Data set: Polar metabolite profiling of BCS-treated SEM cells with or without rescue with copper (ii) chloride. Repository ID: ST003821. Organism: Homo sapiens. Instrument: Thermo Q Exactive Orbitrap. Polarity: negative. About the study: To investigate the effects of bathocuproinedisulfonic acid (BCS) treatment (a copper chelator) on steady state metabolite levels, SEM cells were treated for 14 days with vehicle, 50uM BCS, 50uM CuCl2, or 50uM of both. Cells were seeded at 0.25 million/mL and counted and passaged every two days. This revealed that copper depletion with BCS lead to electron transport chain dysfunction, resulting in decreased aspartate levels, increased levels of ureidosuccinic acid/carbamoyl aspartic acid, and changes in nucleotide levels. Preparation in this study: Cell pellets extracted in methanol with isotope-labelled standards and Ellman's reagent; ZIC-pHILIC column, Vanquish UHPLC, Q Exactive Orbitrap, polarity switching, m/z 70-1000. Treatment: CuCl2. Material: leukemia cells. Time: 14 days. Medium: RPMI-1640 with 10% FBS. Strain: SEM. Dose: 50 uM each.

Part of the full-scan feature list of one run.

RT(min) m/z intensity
11.83 277.001 1.5e5
11.83 264.946 1.1e5
11.83 209.976 1.7e6
11.83 132.995 1.0e6
11.83 204.980 8.7e5
11.83 376.895 8.2e5
11.83 110.970 8.1e5
11.83 305.063 7.6e5
11.83 128.968 6.8e5
11.83 299.917 6.6e5
11.83 282.957 5.8e5
11.83 226.932 5.0e5
11.83 88.991 4.7e5
11.83 198.954 4.7e5
11.83 300.914 4.4e5
11.83 154.947 4.1e5
11.83 312.943 4.1e5
11.83 89.010 4.0e5
11.83 221.939 3.8e5
11.83 211.972 3.3e5
11.83 192.962 3.1e5
11.83 200.953 3.0e5
11.83 617.956 3.0e5
11.83 203.983 2.4e5
11.83 304.996 2.2e5
11.83 306.926 2.1e5
11.83 203.020 2.1e5
11.83 234.903 1.9e5
11.83 149.954 1.7e5
11.83 262.025 1.7e5
11.83 510.957 1.4e5
11.83 371.539 1.4e5
11.83 300.076 1.3e5
11.83 281.961 1.3e5
11.83 120.977 1.3e5
11.83 346.881 1.1e5
11.83 261.006 1.1e5
11.83 126.944 1.1e5
11.83 424.908 1.1e5
11.86 200.965 1.3e6
11.86 202.942 3.3e5
11.86 131.999 2.5e5
11.86 324.898 2.2e5
11.86 88.992 2.0e5
11.86 114.984 1.5e5
11.86 392.924 1.4e5
11.86 144.946 1.1e5
11.86 150.952 1.0e5
11.88 402.926 3.0e5
11.88 270.939 1.7e6
11.88 289.949 8.1e5
11.88 269.943 4.0e5
11.88 88.991 3.9e5
11.88 88.966 3.2e5
11.88 308.073 2.2e5
11.88 611.148 1.7e5
11.88 216.939 1.6e5
11.88 186.965 1.6e5
11.88 349.904 1.6e5
11.88 78.959 1.5e5
11.88 236.969 1.4e5
11.88 272.936 1.2e5
11.88 359.062 1.1e5
11.88 347.921 1.1e5
11.90 617.156 7.5e5
11.90 271.938 2.0e5
11.91 166.975 3.2e5
11.91 88.985 2.9e5
11.91 185.009 1.9e5
11.91 675.073 1.3e5
11.93 287.953 1.8e6
11.93 366.928 1.1e6
11.93 588.076 2.9e5
11.93 365.931 2.6e5
11.93 673.077 2.4e5
11.93 312.930 1.1e5
11.96 197.958 1.2e5
11.98 233.030 7.8e5
11.99 409.976 4.9e5
11.99 239.020 4.1e5
11.99 115.004 3.0e5
11.99 237.004 2.0e5
11.99 452.083 1.6e5
11.99 444.905 1.5e5
11.99 218.994 1.5e5
11.99 139.004 1.1e5
12.01 138.971 6.4e5
12.01 387.057 2.3e5
12.01 208.938 2.2e5
12.01 360.971 1.2e5
12.01 142.999 1.0e5
12.04 217.036 1.8e5
12.04 187.098 1.1e5
12.06 138.971 1.3e6
12.06 231.015 4.2e5
12.06 205.035 3.9e5
12.06 140.983 3.6e5
12.06 168.964 3.0e5
12.06 377.073 2.9e5
12.06 99.009 2.8e5
